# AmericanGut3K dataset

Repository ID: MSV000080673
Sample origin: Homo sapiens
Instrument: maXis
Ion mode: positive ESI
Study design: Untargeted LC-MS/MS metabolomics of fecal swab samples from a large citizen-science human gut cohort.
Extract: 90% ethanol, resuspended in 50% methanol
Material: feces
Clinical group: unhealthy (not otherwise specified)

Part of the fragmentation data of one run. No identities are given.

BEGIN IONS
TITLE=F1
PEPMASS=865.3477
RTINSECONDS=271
131.086 12
133.088 10
205.108 9
230.913 9
273.081 10
275.029 12
323.928 12
385.092 11
530.972 11
537.081 13
549.087 13
661.023 10
821.096 9
865.338 100
END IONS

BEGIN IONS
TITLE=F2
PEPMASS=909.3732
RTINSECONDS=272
293.161 7
300.086 6
314.873 8
349.180 8
424.256 7
645.292 7
739.006 9
805.083 8
821.211 8
848.660 6
870.384 7
879.214 6
907.707 9
909.377 100
END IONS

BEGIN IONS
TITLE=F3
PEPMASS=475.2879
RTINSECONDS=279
150.013 9
154.942 9
161.209 15
174.904 10
196.135 10
201.035 10
206.210 10
244.114 10
285.965 8
395.168 9
415.027 9
455.316 10
473.339 9
475.294 100
END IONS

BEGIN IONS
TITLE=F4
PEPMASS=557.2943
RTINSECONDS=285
250.892 8
269.075 10
270.115 11
309.187 9
400.984 13
418.069 9
461.161 13
477.550 12
506.047 11
516.072 10
534.799 10
541.396 42
542.403 9
557.288 100
END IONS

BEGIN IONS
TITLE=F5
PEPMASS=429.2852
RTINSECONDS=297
87.049 9
133.062 16
144.077 9
163.107 8
184.071 8
277.110 9
297.126 11
320.229 8
377.016 12
377.220 9
410.287 8
411.250 8
427.244 8
429.281 100
END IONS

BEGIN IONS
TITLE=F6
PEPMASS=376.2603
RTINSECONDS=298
137.010 7
151.093 6
161.129 7
180.113 6
181.040 6
208.148 6
209.126 8
220.976 6
292.201 9
302.189 6
337.119 8
345.014 8
351.909 6
376.258 100
END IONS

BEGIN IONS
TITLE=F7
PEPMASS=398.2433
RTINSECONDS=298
85.071 8
92.938 6
163.112 6
176.079 7
221.159 6
227.977 6
338.208 6
351.699 6
353.203 6
355.124 10
366.995 7
372.188 7
392.658 7
398.242 100
END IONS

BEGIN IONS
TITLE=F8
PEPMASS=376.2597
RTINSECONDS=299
109.097 6
121.104 7
183.083 8
208.142 6
218.130 8
293.186 6
331.852 7
355.355 7
357.001 8
358.266 6
365.420 7
373.135 23
374.283 6
376.262 100
END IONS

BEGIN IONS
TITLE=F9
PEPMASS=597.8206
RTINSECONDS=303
117.090 14
149.022 58
150.026 22
175.131 12
193.051 100
233.171 16
237.075 78
385.091 54
386.096 36
429.112 13
577.135 35
578.136 23
579.144 12
597.816 26
END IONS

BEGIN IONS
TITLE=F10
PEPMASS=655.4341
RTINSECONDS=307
98.984 16
147.115 14
307.246 8
325.253 44
326.254 13
335.234 8
335.258 7
353.247 24
371.259 100
372.260 30
389.266 38
390.271 17
635.311 7
655.429 21
END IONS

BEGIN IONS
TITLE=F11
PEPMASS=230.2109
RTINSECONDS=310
83.085 7
183.138 8
202.218 46
203.210 5
212.198 9
212.236 10
214.059 7
230.213 100
END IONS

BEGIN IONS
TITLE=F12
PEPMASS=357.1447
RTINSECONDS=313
101.060 12
105.062 7
119.082 16
147.123 8
187.078 8
218.077 7
229.156 7
243.211 7
257.227 15
261.197 12
275.021 11
276.202 8
355.246 16
357.148 100
END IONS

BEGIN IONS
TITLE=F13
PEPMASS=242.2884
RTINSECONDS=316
87.042 38
165.078 64
169.123 60
184.206 78
188.072 42
202.215 60
224.087 53
226.213 60
229.855 100
END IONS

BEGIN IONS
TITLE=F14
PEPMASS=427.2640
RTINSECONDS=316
135.080 9
172.119 9
198.052 15
224.005 7
254.251 21
285.152 7
285.242 100
286.245 18
287.250 7
324.284 7
365.207 15
408.250 23
409.258 19
427.261 22
END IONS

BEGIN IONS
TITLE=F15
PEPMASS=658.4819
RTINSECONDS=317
76.046 8
117.089 100
118.094 11
175.130 60
231.186 7
233.177 30
234.188 10
291.217 25
349.251 14
467.352 8
532.311 9
615.997 6
655.322 6
658.486 9
END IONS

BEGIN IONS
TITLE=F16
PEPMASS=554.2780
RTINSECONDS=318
133.005 10
157.099 7
161.023 6
207.117 8
254.960 6
313.185 7
366.666 7
371.157 8
462.288 8
475.159 8
480.215 8
520.192 8
552.527 14
554.271 100
END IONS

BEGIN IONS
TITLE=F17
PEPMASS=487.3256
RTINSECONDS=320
87.043 11
175.150 13
215.182 14
240.963 13
243.174 21
278.008 12
343.154 10
395.235 11
419.175 18
427.251 20
428.247 12
442.193 12
444.156 22
487.326 100
END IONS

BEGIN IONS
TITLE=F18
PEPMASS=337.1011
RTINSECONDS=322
107.079 7
145.098 8
153.882 5
157.105 7
178.023 6
184.127 7
187.149 7
210.896 6
239.045 6
281.222 6
290.222 5
335.156 8
335.231 6
337.101 100
END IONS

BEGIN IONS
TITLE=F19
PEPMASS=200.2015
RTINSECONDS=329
76.926 7
111.118 8
128.951 9
144.103 6
158.969 14
177.954 10
200.203 100
END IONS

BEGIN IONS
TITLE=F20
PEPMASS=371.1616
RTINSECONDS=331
109.103 9
123.077 6
135.119 13
179.086 6
187.152 7
228.981 7
248.967 7
303.157 7
319.354 8
323.224 7
369.134 7
369.210 7
369.240 7
371.164 100
END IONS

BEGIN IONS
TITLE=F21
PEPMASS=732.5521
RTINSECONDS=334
117.093 91
131.072 54
134.965 48
177.150 46
213.110 85
228.201 57
233.175 48
237.165 100
313.209 52
407.293 81
426.990 54
465.270 50
563.387 48
716.524 69
END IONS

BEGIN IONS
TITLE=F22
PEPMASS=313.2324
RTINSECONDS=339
81.068 8
113.099 6
117.068 12
130.964 16
143.084 5
147.074 6
154.164 5
157.064 5
208.104 6
247.096 8
278.215 6
298.758 6
302.268 8
313.237 100
END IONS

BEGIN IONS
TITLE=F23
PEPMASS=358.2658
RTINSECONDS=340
105.068 28
107.082 28
121.099 31
122.104 36
125.133 61
133.037 38
167.081 32
177.164 100
178.161 28
179.142 50
196.148 31
238.185 36
281.206 31
358.264 100
END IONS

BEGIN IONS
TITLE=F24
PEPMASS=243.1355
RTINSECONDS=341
188.924 30
243.132 100
END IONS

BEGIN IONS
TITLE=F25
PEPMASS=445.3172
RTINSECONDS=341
107.989 10
186.134 9
302.293 9
340.650 10
365.141 8
385.178 11
401.173 8
403.186 10
419.178 12
420.188 17
424.204 10
437.185 15
443.300 8
445.312 100
END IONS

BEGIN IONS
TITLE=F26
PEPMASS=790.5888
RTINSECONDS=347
87.043 15
117.015 15
117.089 24
175.131 23
184.118 15
333.281 12
381.108 16
415.117 13
433.173 13
439.233 13
551.954 12
592.539 15
701.826 12
790.596 100
END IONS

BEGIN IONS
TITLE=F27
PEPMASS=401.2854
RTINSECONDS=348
115.961 13
125.025 8
189.085 8
245.104 5
262.893 5
311.183 6
317.888 5
337.279 6
340.039 7
347.090 5
376.995 12
388.056 6
399.274 7
401.287 100
END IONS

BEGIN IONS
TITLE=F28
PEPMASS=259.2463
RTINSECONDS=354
98.088 11
149.161 5
170.961 6
189.056 14
212.241 5
229.072 6
230.247 100
231.246 12
232.258 14
240.231 29
241.233 10
257.064 9
259.244 35
END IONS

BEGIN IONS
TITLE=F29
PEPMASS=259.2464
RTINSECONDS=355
136.916 4
175.988 5
177.055 4
212.240 23
230.249 100
231.252 20
232.828 4
240.203 5
240.234 24
240.265 6
242.218 5
END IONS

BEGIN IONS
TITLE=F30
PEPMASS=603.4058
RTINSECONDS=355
83.085 8
97.065 12
119.080 10
167.086 8
169.099 7
229.192 11
247.154 8
293.820 11
385.191 9
390.243 7
464.296 7
529.292 8
601.390 9
603.411 100
END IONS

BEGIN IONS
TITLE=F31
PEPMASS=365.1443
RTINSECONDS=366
82.945 69
136.060 55
162.961 60
163.027 93
174.903 45
177.178 100
243.172 57
296.989 38
349.289 52
END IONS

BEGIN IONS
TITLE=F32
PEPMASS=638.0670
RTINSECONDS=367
80.055 81
85.098 51
89.061 92
121.065 56
127.150 41
133.085 100
163.114 42
177.114 40
178.120 44
199.095 49
311.200 41
367.872 41
576.464 42
590.011 42
END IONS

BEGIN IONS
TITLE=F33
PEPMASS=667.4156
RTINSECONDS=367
85.104 42
89.060 45
133.089 77
144.076 78
177.112 100
188.106 45
232.124 45
247.205 64
267.174 40
291.231 58
316.851 45
591.649 54
665.426 65
665.771 89
END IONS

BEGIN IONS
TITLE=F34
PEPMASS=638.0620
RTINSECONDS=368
89.057 91
133.086 82
144.076 44
177.115 53
276.154 34
291.238 46
353.234 42
407.197 43
451.221 59
495.255 32
548.236 29
590.995 40
636.076 56
638.055 100
END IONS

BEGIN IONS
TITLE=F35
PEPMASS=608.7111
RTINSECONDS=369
85.100 46
89.058 100
121.067 34
133.085 51
144.077 38
147.078 44
177.114 76
221.140 59
291.231 35
333.211 34
451.225 34
551.287 34
606.722 35
608.709 91
END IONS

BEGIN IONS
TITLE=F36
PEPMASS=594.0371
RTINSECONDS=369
80.055 21
89.060 54
133.083 100
166.090 56
168.108 23
177.115 56
188.105 47
199.120 24
247.203 50
254.141 23
311.199 32
354.205 22
433.241 22
451.234 27
END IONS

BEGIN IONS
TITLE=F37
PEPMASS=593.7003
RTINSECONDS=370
85.099 35
89.058 45
127.148 41
133.087 100
166.093 55
177.111 66
188.101 45
221.142 34
291.236 36
355.225 43
588.011 46
588.347 38
592.039 75
593.702 47
END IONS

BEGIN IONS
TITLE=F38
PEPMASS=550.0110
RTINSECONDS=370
85.100 37
89.058 100
121.064 37
124.082 26
133.085 73
144.075 35
166.088 48
177.111 96
188.100 33
210.116 48
221.141 24
247.205 28
333.217 35
550.006 26
END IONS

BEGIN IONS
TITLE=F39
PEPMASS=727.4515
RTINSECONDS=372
89.058 21
133.085 26
166.096 17
177.113 26
221.137 25
243.155 26
247.205 19
265.164 16
291.234 22
407.204 19
694.932 16
723.478 24
724.957 100
725.468 85
END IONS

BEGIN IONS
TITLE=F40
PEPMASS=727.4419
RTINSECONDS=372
85.101 5
89.061 11
102.067 7
127.150 5
133.086 19
165.090 6
177.112 10
243.151 7
247.208 7
265.164 5
716.450 9
724.959 59
725.462 29
727.437 100
END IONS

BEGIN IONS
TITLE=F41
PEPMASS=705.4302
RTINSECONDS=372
87.042 7
89.057 12
133.085 15
166.092 5
177.115 7
221.139 5
243.147 9
247.201 6
291.232 5
451.225 7
694.428 6
702.948 38
703.447 37
705.422 100
END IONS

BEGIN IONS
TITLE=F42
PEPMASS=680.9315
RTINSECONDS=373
87.041 20
89.059 92
133.086 60
177.114 33
221.138 22
243.151 19
247.212 14
291.233 27
653.044 15
672.428 19
677.408 42
678.409 52
678.453 35
680.933 100
END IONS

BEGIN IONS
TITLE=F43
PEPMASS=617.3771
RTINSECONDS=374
227.925 17
245.935 21
247.934 19
267.940 17
269.935 14
331.956 22
393.968 17
455.989 18
475.990 24
477.991 22
540.008 37
614.893 40
615.393 15
617.371 100
END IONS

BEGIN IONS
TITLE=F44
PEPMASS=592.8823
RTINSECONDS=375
85.101 76
87.043 48
89.058 57
127.147 41
131.066 42
133.083 89
166.088 45
177.114 100
221.139 86
243.155 63
291.232 52
582.400 49
584.356 85
584.884 74
END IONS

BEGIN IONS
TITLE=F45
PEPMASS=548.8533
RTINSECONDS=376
89.059 43
109.102 27
133.087 92
177.110 100
221.140 39
247.198 29
254.141 62
271.149 28
292.238 24
433.248 33
491.305 27
493.276 39
540.339 33
548.851 31
END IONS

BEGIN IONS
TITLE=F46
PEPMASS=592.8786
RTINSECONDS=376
133.088 84
144.078 38
177.109 79
232.132 58
247.215 29
290.198 27
291.226 33
292.237 38
584.363 34
584.877 42
590.400 27
590.909 27
591.332 47
592.877 100
END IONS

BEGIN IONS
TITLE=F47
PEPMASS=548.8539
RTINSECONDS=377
85.099 26
87.042 34
89.058 48
121.064 43
127.143 25
133.086 48
165.089 25
177.108 31
210.116 28
291.231 31
477.268 30
491.289 24
540.339 23
548.854 100
END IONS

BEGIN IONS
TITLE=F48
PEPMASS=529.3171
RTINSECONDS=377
89.057 7
121.062 8
133.087 12
155.098 7
165.094 11
166.092 8
177.113 7
221.141 7
227.199 23
351.251 7
455.251 11
518.303 9
518.825 18
529.314 100
END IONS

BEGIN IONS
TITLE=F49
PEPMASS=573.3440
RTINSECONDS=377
133.088 10
177.110 9
190.122 8
209.116 7
221.140 13
254.084 7
311.204 14
393.224 7
499.287 8
510.270 8
562.360 18
570.334 10
570.869 15
573.344 100
END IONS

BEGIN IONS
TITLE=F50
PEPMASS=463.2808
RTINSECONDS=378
81.070 11
89.057 12
127.146 18
147.086 12
149.131 18
223.208 10
247.197 13
265.211 23
269.328 12
325.239 16
385.273 11
407.240 13
444.740 11
463.283 100
END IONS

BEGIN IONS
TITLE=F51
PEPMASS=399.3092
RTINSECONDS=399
107.084 6
115.964 6
151.978 5
181.049 4
181.088 4
236.048 4
245.190 4
252.233 4
279.232 4
289.109 4
308.239 3
343.216 4
376.994 4
399.307 100
END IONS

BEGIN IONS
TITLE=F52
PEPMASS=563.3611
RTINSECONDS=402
89.058 18
118.086 11
177.113 18
187.136 11
221.142 12
440.307 12
463.239 10
536.120 9
547.353 10
552.382 11
561.280 12
561.326 17
561.380 14
563.358 100
END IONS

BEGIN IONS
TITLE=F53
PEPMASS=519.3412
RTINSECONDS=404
82.078 75
133.083 75
166.091 63
177.111 100
210.117 67
226.079 62
243.118 60
251.033 50
262.174 50
280.238 57
354.187 72
509.324 55
516.259 55
517.358 73
END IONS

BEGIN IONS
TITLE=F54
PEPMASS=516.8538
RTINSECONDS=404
80.052 37
117.091 64
124.080 41
127.151 79
133.090 37
166.094 38
232.134 68
279.212 37
414.289 37
417.244 100
417.743 37
444.911 53
486.329 67
515.303 41
END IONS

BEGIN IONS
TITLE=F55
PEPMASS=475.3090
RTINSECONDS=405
89.057 19
122.063 4
133.086 22
166.090 10
251.046 18
301.228 7
307.108 4
363.175 12
373.213 14
373.719 7
419.236 4
430.024 4
463.261 4
475.305 100
END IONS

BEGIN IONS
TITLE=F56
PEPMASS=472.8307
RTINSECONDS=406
87.044 48
133.087 97
163.148 86
166.085 48
177.110 95
221.138 99
232.129 90
251.049 92
277.981 44
334.195 49
363.174 92
373.213 85
464.317 100
471.319 51
END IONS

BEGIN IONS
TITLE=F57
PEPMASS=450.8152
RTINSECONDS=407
80.054 61
85.104 89
144.080 93
183.206 84
188.103 68
219.129 66
221.130 66
257.190 84
329.688 84
340.199 61
351.199 84
442.284 95
442.807 70
449.289 100
END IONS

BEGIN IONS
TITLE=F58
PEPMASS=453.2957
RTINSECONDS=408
133.088 8
141.162 7
166.095 17
183.211 6
195.136 8
210.114 6
232.126 6
258.888 5
298.167 6
345.001 6
377.220 5
442.248 6
451.289 7
453.297 100
END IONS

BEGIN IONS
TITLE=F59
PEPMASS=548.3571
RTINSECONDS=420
111.116 4
133.084 12
135.104 5
175.131 4
188.102 5
243.147 7
255.000 4
276.158 4
328.263 6
439.256 12
528.471 5
537.862 6
546.717 6
548.356 100
END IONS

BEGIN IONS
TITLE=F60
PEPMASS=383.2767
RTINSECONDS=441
95.086 7
146.043 9
183.121 15
260.041 7
303.270 10
321.337 7
335.293 10
381.241 12
383.274 100
END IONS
